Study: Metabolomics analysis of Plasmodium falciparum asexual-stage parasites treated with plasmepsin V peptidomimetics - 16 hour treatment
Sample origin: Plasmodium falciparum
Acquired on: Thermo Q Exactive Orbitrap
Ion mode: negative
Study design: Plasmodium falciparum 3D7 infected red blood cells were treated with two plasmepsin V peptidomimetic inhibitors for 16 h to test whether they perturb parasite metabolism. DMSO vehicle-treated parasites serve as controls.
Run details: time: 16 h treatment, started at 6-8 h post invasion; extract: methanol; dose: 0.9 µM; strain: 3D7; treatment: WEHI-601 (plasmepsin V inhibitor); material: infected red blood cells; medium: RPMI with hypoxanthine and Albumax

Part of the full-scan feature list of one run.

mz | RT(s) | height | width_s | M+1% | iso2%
227.129 | 457 | 3.8e5 | 6 | - | -
203.093 | 457 | 3.8e5 | 5 | - | -
812.972 | 457 | 3.7e5 | 4 | - | -
173.082 | 457 | 3.6e5 | 5 | - | -
601.258 | 457 | 3.6e5 | 6 | - | -
287.161 | 457 | 3.4e5 | 5 | - | -
121.030 | 458 | 2.8e7 | 4 | 8 | 2
152.072 | 458 | 2.6e6 | 4 | - | -
172.134 | 458 | 2.0e6 | 3 | - | -
210.077 | 458 | 1.4e6 | 4 | - | -
208.062 | 458 | 1.3e6 | 4 | - | -
375.031 | 458 | 1.2e6 | 5 | 20 | -
224.166 | 458 | 1.2e6 | 4 | - | -
528.267 | 458 | 1.1e6 | 3 | - | -
298.190 | 458 | 7.5e5 | 3 | - | -
129.056 | 458 | 7.1e5 | 4 | - | -
242.067 | 458 | 6.0e5 | 4 | - | -
316.130 | 458 | 5.4e5 | 4 | - | -
666.417 | 458 | 5.4e5 | 4 | 103 | -
170.082 | 458 | 4.3e5 | 3 | - | -
136.040 | 458 | 4.0e5 | 5 | - | -
306.077 | 458 | 3.7e5 | 4 | - | -
634.383 | 458 | 3.6e5 | 3 | - | -
226.108 | 458 | 3.5e5 | 4 | - | -
653.407 | 458 | 3.3e5 | 3 | - | -
187.098 | 458 | 2.9e5 | 5 | - | -
138.056 | 459 | 2.2e7 | 6 | 7 | -
204.028 | 459 | 8.3e5 | 5 | - | -
482.255 | 459 | 4.7e5 | 5 | 21 | -
229.935 | 467 | 3.7e5 | 118 | - | -
612.798 | 470 | 1.6e6 | 130 | - | -
228.956 | 472 | 3.0e5 | 125 | - | -
168.067 | 472 | 7.4e5 | 10 | 10 | -
194.049 | 472 | 3.0e5 | 14 | - | -
188.939 | 477 | 1.6e7 | 129 | - | -
294.904 | 477 | 7.1e6 | 123 | - | -
228.932 | 478 | 1.3e7 | 124 | - | -
206.950 | 478 | 6.9e6 | 132 | - | -
347.886 | 478 | 2.3e6 | 127 | - | -
100.986 | 479 | 8.3e6 | 27 | - | -
166.958 | 479 | 4.0e6 | 142 | - | -
312.914 | 479 | 2.8e6 | 118 | - | -
378.886 | 479 | 7.5e5 | 116 | - | -
400.868 | 483 | 6.0e6 | 126 | - | -
334.896 | 483 | 5.6e6 | 119 | - | -
162.960 | 483 | 3.8e6 | 117 | - | -
268.924 | 483 | 1.1e6 | 103 | - | -
295.907 | 484 | 3.3e5 | 92 | - | -
100.986 | 488 | 8.1e6 | 10 | - | -
440.861 | 490 | 1.7e6 | 127 | - | -
272.922 | 495 | 1.3e6 | 124 | - | -
186.056 | 495 | 1.1e6 | 14 | 14 | -
142.066 | 495 | 4.1e5 | 13 | 16 | -
696.777 | 497 | 2.9e5 | 23 | - | -
908.709 | 498 | 2.9e5 | 124 | - | -
738.760 | 499 | 4.0e5 | 113 | - | -
632.795 | 499 | 3.3e5 | 120 | - | -
367.882 | 500 | 1.8e6 | 126 | 8 | -
401.871 | 500 | 3.5e5 | 121 | - | -
546.823 | 502 | 6.0e5 | 133 | - | -
579.812 | 503 | 4.8e5 | 119 | - | -
122.968 | 505 | 1.0e7 | 144 | 2 | -
140.978 | 505 | 3.9e6 | 147 | - | -
100.986 | 509 | 8.6e6 | 18 | - | -
184.968 | 509 | 5.5e6 | 146 | 3 | -
218.103 | 510 | 4.8e5 | 17 | 13 | -
665.780 | 514 | 5.3e5 | 119 | - | -
844.728 | 514 | 2.9e5 | 119 | - | -
718.763 | 515 | 7.4e5 | 123 | - | -
96.988 | 516 | 3.5e5 | 125 | - | -
1014.674 | 519 | 3.1e5 | 127 | - | -
100.986 | 520 | 8.2e6 | 24 | - | -
824.727 | 520 | 1.4e6 | 127 | 12 | -
930.692 | 521 | 7.6e5 | 126 | - | -
685.779 | 531 | 4.8e5 | 118 | - | -
1036.656 | 532 | 3.2e5 | 122 | 26 | -
559.815 | 533 | 4.3e5 | 124 | - | -
359.125 | 535 | 7.6e5 | 14 | 23 | -
179.059 | 536 | 4.8e5 | 14 | 28 | -
791.743 | 536 | 3.2e5 | 115 | - | -
100.986 | 554 | 7.6e6 | 8 | - | -
771.746 | 557 | 3.7e5 | 119 | - | -
89.024 | 565 | 5.4e5 | 12 | - | -
100.986 | 568 | 7.2e6 | 7 | - | -
89.024 | 572 | 7.9e5 | 8 | - | -
100.986 | 574 | 6.8e6 | 9 | - | -
632.174 | 575 | 8.0e5 | 130 | - | -
89.024 | 577 | 1.1e6 | 5 | - | -
100.986 | 583 | 6.5e6 | 9 | - | -
89.024 | 583 | 1.4e6 | 9 | 4 | -
164.072 | 584 | 2.6e6 | 17 | 10 | -
331.923 | 591 | 4.7e5 | 14 | - | -
384.905 | 591 | 3.8e5 | 14 | - | -
351.919 | 592 | 4.1e5 | 13 | - | -
437.888 | 592 | 3.5e5 | 14 | - | -
236.999 | 592 | 3.0e5 | 12 | - | -
404.901 | 592 | 2.9e5 | 15 | - | -
135.031 | 593 | 7.2e6 | 13 | 6 | -
368.942 | 593 | 4.2e5 | 12 | 11 | -
100.986 | 594 | 5.8e6 | 7 | - | -
